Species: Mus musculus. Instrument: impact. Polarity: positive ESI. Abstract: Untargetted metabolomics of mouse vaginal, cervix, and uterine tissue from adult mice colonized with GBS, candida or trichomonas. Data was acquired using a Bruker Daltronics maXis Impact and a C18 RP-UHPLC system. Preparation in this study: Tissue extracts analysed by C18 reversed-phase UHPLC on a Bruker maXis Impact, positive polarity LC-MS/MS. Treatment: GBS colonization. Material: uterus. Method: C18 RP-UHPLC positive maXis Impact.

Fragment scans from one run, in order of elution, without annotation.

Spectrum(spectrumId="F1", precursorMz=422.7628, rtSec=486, peaks={86.097: 17, 125.002: 25, 155.010: 10, 163.015: 24, 181.027: 8, 184.072: 17, 198.969: 6, 313.203: 7, 321.226: 6, 331.212: 9, 337.201: 9, 339.220: 5, 343.195: 100, 344.196: 20, 345.206: 8, 361.204: 42, 362.204: 8, 367.196: 67, 368.198: 16, 371.223: 14, 389.236: 5, 419.256: 8})

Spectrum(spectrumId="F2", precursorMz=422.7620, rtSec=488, peaks={86.097: 12, 98.984: 6, 125.000: 32, 163.016: 38, 172.954: 8, 181.024: 13, 184.074: 27, 198.970: 7, 216.980: 8, 331.216: 15, 339.216: 8, 341.234: 9, 343.195: 100, 344.197: 23, 359.249: 10, 361.207: 57, 362.207: 12, 367.194: 98, 368.199: 28, 371.225: 23, 385.200: 8, 419.257: 12})

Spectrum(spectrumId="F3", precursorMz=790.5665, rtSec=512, peaks={86.097: 3, 146.982: 12, 184.073: 100, 185.076: 6, 585.529: 1, 587.543: 1, 603.537: 2, 604.537: 1, 605.546: 1, 607.507: 2, 651.541: 1, 666.483: 1, 729.481: 3, 731.500: 7, 732.504: 4, 733.512: 5, 734.514: 2, 735.491: 1, 788.547: 4, 790.567: 12})

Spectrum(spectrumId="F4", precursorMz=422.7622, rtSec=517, peaks={86.097: 17, 124.999: 20, 163.015: 30, 181.024: 8, 184.074: 18, 313.205: 6, 321.210: 6, 331.214: 14, 337.201: 8, 339.219: 30, 343.196: 34, 344.201: 8, 345.208: 8, 357.233: 10, 361.203: 17, 362.208: 6, 367.196: 100, 368.196: 21, 369.197: 8, 385.211: 9, 419.254: 10, 421.237: 8})

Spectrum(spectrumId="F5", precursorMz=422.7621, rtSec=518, peaks={86.097: 34, 125.000: 23, 163.017: 56, 180.957: 10, 181.025: 10, 184.075: 22, 240.919: 11, 321.209: 10, 331.215: 14, 339.222: 14, 340.224: 10, 343.195: 43, 344.198: 10, 345.218: 7, 357.231: 16, 361.205: 31, 362.211: 7, 367.195: 100, 368.198: 26, 385.216: 7, 419.255: 14, 421.231: 9})

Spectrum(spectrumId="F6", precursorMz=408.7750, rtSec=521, peaks={86.097: 7, 124.998: 20, 136.934: 4, 163.016: 30, 180.958: 6, 181.026: 6, 184.074: 18, 216.978: 7, 295.196: 4, 313.204: 6, 331.215: 30, 337.202: 19, 343.195: 100, 344.199: 21, 345.206: 5, 361.205: 52, 362.206: 6})

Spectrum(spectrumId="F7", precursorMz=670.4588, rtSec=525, peaks={184.075: 2, 283.265: 3, 311.298: 2, 505.333: 2, 667.412: 2, 670.459: 100})

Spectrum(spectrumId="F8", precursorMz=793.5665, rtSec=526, peaks={86.098: 5, 146.982: 20, 184.073: 100, 185.076: 8, 478.329: 2, 577.517: 2, 599.505: 2, 609.516: 2, 621.485: 5, 622.491: 2, 651.535: 12, 652.540: 4, 723.493: 2, 731.500: 5, 732.507: 4, 733.511: 6, 734.509: 2, 745.482: 4, 782.569: 6, 783.570: 4, 790.571: 8, 791.576: 4})

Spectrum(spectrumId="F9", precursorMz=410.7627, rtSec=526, peaks={86.097: 19, 98.985: 3, 125.000: 16, 163.015: 21, 181.025: 5, 184.074: 14, 193.056: 3, 198.970: 4, 202.053: 3, 211.066: 3, 216.979: 4, 229.076: 3, 264.266: 4, 313.198: 4, 314.206: 3, 331.211: 10, 332.225: 3, 343.194: 100, 344.197: 22, 361.205: 50, 362.210: 10, 363.210: 6})

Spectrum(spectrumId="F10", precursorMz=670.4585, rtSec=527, peaks={184.073: 2, 311.255: 2, 667.425: 1, 668.413: 2, 670.458: 100})

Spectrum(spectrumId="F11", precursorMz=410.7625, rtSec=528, peaks={71.073: 2, 86.097: 21, 95.087: 3, 124.999: 15, 163.015: 17, 181.028: 8, 184.073: 11, 198.967: 4, 211.061: 3, 216.983: 3, 313.200: 4, 331.216: 9, 332.215: 3, 337.208: 5, 343.194: 100, 344.197: 20, 347.185: 3, 361.205: 53, 362.209: 9, 363.208: 2})

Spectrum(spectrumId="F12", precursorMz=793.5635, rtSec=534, peaks={86.096: 3, 146.982: 20, 184.073: 100, 185.075: 6, 577.520: 2, 587.539: 4, 599.500: 4, 621.488: 7, 622.494: 3, 651.536: 16, 652.533: 6, 723.496: 3, 728.521: 3, 731.497: 4, 733.518: 9, 734.518: 3, 745.484: 7, 746.479: 3, 782.571: 9, 783.572: 5, 790.571: 7, 791.576: 5})

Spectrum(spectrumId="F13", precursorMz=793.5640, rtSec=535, peaks={86.097: 5, 146.982: 30, 164.993: 3, 184.073: 100, 185.077: 5, 599.505: 5, 613.481: 3, 621.490: 6, 651.537: 16, 652.540: 6, 723.495: 4, 728.523: 3, 731.500: 6, 732.507: 4, 733.514: 13, 734.517: 6, 745.480: 5, 746.480: 3, 782.567: 8, 783.573: 5, 790.573: 5, 791.580: 5})

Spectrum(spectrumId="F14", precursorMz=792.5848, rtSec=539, peaks={86.097: 8, 146.982: 38, 184.073: 100, 185.077: 6, 599.502: 5, 609.521: 5, 613.482: 8, 621.487: 8, 622.490: 4, 651.535: 17, 652.542: 6, 723.494: 4, 731.500: 13, 732.505: 8, 733.516: 20, 734.519: 10, 737.475: 5, 745.481: 9, 782.571: 10, 783.575: 5, 790.573: 15, 792.588: 21})

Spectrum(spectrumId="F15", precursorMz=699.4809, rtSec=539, peaks={135.117: 1, 184.073: 38, 279.262: 2, 311.296: 93, 312.297: 22, 313.273: 2, 313.304: 2, 337.276: 14, 338.277: 2, 339.289: 5, 364.267: 3, 478.335: 3, 505.333: 2, 696.653: 20, 697.654: 18, 699.480: 100})

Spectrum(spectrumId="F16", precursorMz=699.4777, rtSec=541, peaks={95.087: 3, 117.090: 2, 146.980: 2, 184.073: 30, 311.295: 100, 312.297: 29, 313.277: 2, 313.299: 3, 337.277: 14, 338.275: 3, 339.291: 6, 343.193: 2, 364.261: 4, 478.332: 2, 505.356: 2, 696.655: 19, 697.653: 13, 699.480: 91})

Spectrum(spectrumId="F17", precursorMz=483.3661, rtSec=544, peaks={480.551: 100, 481.490: 5, 481.555: 51, 483.365: 66})

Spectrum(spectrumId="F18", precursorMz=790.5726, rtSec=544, peaks={86.097: 4, 125.000: 3, 146.981: 15, 184.073: 100, 185.076: 9, 587.538: 2, 599.501: 3, 609.516: 2, 621.486: 5, 622.486: 2, 651.538: 15, 652.541: 7, 723.494: 3, 731.500: 4, 733.518: 7, 734.521: 2, 745.483: 6, 754.539: 2, 782.567: 6, 787.607: 5, 788.559: 2, 790.571: 5})

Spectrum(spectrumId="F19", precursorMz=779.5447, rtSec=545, peaks={86.097: 3, 125.000: 2, 146.982: 16, 164.992: 1, 184.073: 100, 185.077: 5, 575.505: 3, 577.519: 4, 578.523: 1, 597.487: 5, 598.490: 2, 599.503: 5, 600.505: 2, 721.479: 6, 722.482: 2, 723.496: 7, 724.500: 2})

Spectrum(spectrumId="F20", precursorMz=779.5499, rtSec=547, peaks={86.097: 3, 125.000: 2, 146.982: 22, 164.993: 2, 184.073: 100, 185.077: 4, 575.505: 5, 576.508: 2, 577.519: 4, 578.524: 1, 597.487: 9, 598.490: 3, 599.502: 7, 600.507: 2, 721.479: 10, 722.483: 4, 723.495: 8, 724.500: 2})

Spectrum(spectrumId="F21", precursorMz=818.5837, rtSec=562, peaks={86.097: 4, 146.982: 21, 184.073: 100, 185.077: 7, 597.483: 3, 637.484: 5, 721.474: 3, 754.535: 3, 755.498: 3, 756.504: 9, 757.513: 6, 758.518: 3, 759.529: 2, 761.472: 5, 780.546: 6, 781.558: 3, 782.568: 4, 806.565: 3, 815.566: 10, 816.049: 3, 816.575: 12, 818.591: 7})

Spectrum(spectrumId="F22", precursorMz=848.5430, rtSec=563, peaks={86.096: 7, 146.982: 24, 164.989: 3, 184.074: 13, 575.501: 10, 577.514: 4, 597.484: 17, 598.487: 10, 599.501: 7, 663.494: 3, 721.478: 30, 722.487: 14, 723.496: 9, 724.492: 4, 780.445: 3, 780.551: 100, 781.555: 36, 782.566: 34, 783.564: 11, 784.574: 3, 787.483: 3, 846.560: 3})

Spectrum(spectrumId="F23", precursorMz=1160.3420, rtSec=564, peaks={86.097: 5, 146.982: 23, 184.073: 56, 575.504: 6, 597.485: 15, 598.492: 5, 599.497: 4, 721.480: 28, 722.483: 10, 723.492: 6, 754.541: 3, 758.572: 10, 759.575: 4, 760.581: 4, 780.554: 100, 781.556: 40, 782.566: 31, 783.571: 13, 784.580: 7, 806.569: 9, 807.574: 5, 808.584: 4})

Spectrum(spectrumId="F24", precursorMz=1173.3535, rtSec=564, peaks={86.098: 7, 146.982: 20, 184.073: 49, 597.486: 13, 599.502: 5, 623.501: 7, 721.481: 24, 722.482: 12, 723.489: 9, 747.496: 10, 748.500: 5, 758.570: 10, 780.552: 100, 781.557: 48, 782.567: 37, 783.567: 13, 784.579: 6, 804.553: 11, 806.568: 33, 807.571: 18, 808.585: 22, 809.587: 8})

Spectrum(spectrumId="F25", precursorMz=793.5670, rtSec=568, peaks={86.097: 5, 146.982: 40, 164.008: 8, 184.073: 100, 575.505: 6, 597.487: 12, 598.489: 6, 601.520: 5, 623.506: 8, 649.515: 6, 651.532: 5, 721.478: 12, 722.477: 5, 733.513: 8, 747.495: 15, 748.502: 7, 749.510: 5, 780.552: 24, 781.557: 11, 782.565: 10, 790.547: 7, 791.544: 5})

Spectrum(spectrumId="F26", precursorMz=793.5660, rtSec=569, peaks={86.098: 6, 146.982: 47, 164.008: 9, 184.073: 100, 575.507: 7, 597.487: 13, 601.520: 7, 623.505: 9, 625.515: 6, 649.518: 8, 650.523: 8, 721.479: 15, 722.483: 7, 731.493: 6, 733.516: 10, 747.497: 16, 748.497: 7, 749.509: 6, 780.554: 31, 781.557: 15, 782.569: 9, 790.544: 8})

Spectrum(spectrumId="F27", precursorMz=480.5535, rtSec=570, peaks={480.411: 5, 480.551: 100})

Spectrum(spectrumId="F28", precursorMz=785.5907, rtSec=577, peaks={86.097: 2, 125.000: 2, 146.982: 15, 164.993: 1, 184.073: 100, 185.077: 6, 576.508: 1, 577.519: 4, 578.523: 2, 598.492: 2, 599.501: 6, 600.504: 2, 722.481: 1, 723.492: 6, 724.497: 3, 729.486: 1, 781.556: 2, 782.566: 12, 783.571: 5, 785.590: 3})

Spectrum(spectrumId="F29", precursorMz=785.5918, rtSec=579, peaks={86.097: 2, 125.000: 1, 146.982: 13, 184.074: 100, 185.077: 5, 576.507: 1, 577.518: 3, 578.523: 1, 598.490: 2, 599.500: 5, 600.505: 2, 722.482: 1, 723.493: 6, 724.498: 2, 729.484: 2, 781.558: 1, 782.566: 10, 783.572: 5, 785.591: 3})

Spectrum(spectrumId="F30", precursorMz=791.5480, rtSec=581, peaks={120.966: 6, 146.982: 49, 164.008: 13, 184.073: 100, 185.076: 9, 575.507: 6, 597.488: 10, 623.502: 9, 647.505: 6, 649.516: 16, 721.478: 12, 729.485: 19, 730.487: 14, 733.511: 6, 747.492: 18, 748.497: 8, 780.553: 19, 781.561: 9, 782.566: 6, 788.559: 20, 789.563: 10, 791.552: 6})

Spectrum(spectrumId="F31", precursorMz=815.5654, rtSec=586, peaks={86.097: 6, 146.982: 26, 184.073: 100, 185.077: 8, 629.557: 3, 631.501: 6, 635.503: 6, 675.523: 3, 747.498: 5, 755.503: 25, 756.502: 9, 757.515: 8, 759.524: 5, 780.543: 5, 806.565: 5, 807.571: 4, 808.568: 4, 812.526: 10, 812.618: 6, 813.516: 5, 813.622: 5, 815.564: 90})

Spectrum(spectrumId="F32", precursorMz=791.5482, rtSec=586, peaks={86.098: 6, 146.982: 47, 164.010: 9, 184.073: 100, 185.076: 11, 597.486: 10, 605.493: 5, 623.499: 7, 649.519: 11, 653.552: 5, 721.478: 13, 729.485: 21, 730.490: 10, 731.497: 7, 733.517: 7, 747.498: 12, 748.498: 6, 780.552: 15, 781.555: 7, 782.568: 6, 788.559: 18, 789.561: 8})

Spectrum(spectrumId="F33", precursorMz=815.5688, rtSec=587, peaks={86.097: 6, 146.981: 25, 164.993: 4, 184.073: 78, 185.077: 8, 609.522: 4, 627.533: 5, 631.508: 4, 635.496: 3, 637.483: 3, 755.498: 16, 756.509: 6, 757.518: 5, 759.510: 3, 773.511: 4, 780.548: 5, 806.569: 4, 811.602: 3, 812.520: 6, 812.612: 5, 813.518: 4, 815.566: 100})

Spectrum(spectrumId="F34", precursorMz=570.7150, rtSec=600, peaks={226.952: 9, 568.315: 10, 570.723: 100})

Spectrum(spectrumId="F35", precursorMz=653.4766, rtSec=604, peaks={317.211: 17, 373.230: 5, 651.429: 3, 653.478: 100})

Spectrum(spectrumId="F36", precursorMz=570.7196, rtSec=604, peaks={569.321: 5, 570.381: 8, 570.720: 100, 571.054: 86})

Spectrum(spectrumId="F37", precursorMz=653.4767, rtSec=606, peaks={226.952: 4, 317.209: 11, 373.238: 5, 634.095: 5, 650.427: 4, 653.477: 100})

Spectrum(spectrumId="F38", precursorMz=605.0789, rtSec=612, peaks={536.340: 9, 537.350: 7, 602.468: 6, 602.522: 9, 603.447: 14, 603.518: 6, 605.078: 100})

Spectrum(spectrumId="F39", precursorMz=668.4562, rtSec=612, peaks={226.953: 10, 309.292: 5, 668.452: 100})

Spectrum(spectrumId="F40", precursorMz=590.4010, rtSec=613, peaks={142.939: 8, 587.427: 9, 587.550: 70, 588.553: 27, 590.402: 100})

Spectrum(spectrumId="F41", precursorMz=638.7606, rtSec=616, peaks={158.965: 10, 226.953: 7, 255.234: 14, 281.245: 10, 283.259: 14, 311.290: 8, 322.866: 7, 635.435: 7, 638.770: 100})

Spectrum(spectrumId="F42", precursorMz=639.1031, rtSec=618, peaks={255.231: 4, 283.264: 11, 284.265: 6, 309.272: 7, 311.294: 4, 639.100: 100})

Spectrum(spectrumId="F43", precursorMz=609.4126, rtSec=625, peaks={129.988: 5, 227.202: 4, 255.234: 63, 256.238: 5, 283.264: 62, 284.268: 9, 606.433: 5, 606.480: 4, 609.414: 100})

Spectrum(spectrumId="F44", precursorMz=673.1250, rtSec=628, peaks={129.987: 6, 265.962: 7, 536.334: 11, 673.126: 100})

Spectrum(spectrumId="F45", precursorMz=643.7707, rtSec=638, peaks={283.262: 6, 641.418: 6, 643.774: 100})

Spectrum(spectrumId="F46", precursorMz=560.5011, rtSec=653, peaks={559.399: 3, 559.522: 21, 560.503: 100})

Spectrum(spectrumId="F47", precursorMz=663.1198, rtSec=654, peaks={158.962: 8, 226.949: 18, 281.254: 4, 663.121: 100})

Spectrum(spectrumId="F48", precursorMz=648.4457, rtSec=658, peaks={158.968: 3, 226.952: 7, 242.928: 3, 243.942: 3, 648.444: 100})

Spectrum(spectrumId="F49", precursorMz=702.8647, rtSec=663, peaks={90.977: 8, 158.965: 13, 226.952: 100, 294.940: 5, 339.288: 7, 362.927: 14, 430.909: 9, 631.404: 4, 632.417: 4})

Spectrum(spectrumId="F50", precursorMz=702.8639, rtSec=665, peaks={90.978: 11, 158.965: 26, 226.951: 100, 227.955: 5, 294.938: 7, 339.289: 11, 362.928: 14, 430.908: 5, 639.497: 5, 689.710: 4})

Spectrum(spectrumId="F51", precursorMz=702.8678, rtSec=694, peaks={90.976: 7, 158.964: 33, 226.951: 100, 227.958: 4, 294.941: 6, 339.288: 5, 362.925: 18, 430.914: 6})

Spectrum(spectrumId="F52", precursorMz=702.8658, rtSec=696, peaks={90.978: 7, 158.963: 16, 226.951: 100, 227.956: 7, 265.960: 5, 362.928: 17, 430.912: 6})

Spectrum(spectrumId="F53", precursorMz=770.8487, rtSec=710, peaks={90.979: 5, 146.981: 8, 158.965: 19, 184.073: 18, 226.952: 100, 227.957: 5, 265.963: 4, 294.939: 10, 362.924: 20, 430.913: 15, 756.554: 4, 768.559: 4})

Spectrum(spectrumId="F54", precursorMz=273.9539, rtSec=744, peaks={84.960: 10, 156.890: 3, 158.930: 4, 164.915: 2, 174.900: 8, 176.939: 4, 190.948: 2, 192.910: 11, 198.929: 7, 208.953: 3, 210.922: 6, 210.947: 3, 212.925: 2, 216.942: 16, 226.966: 4, 230.932: 3, 234.952: 100, 235.950: 5, 250.943: 4, 252.963: 28, 253.960: 3, 260.918: 4})
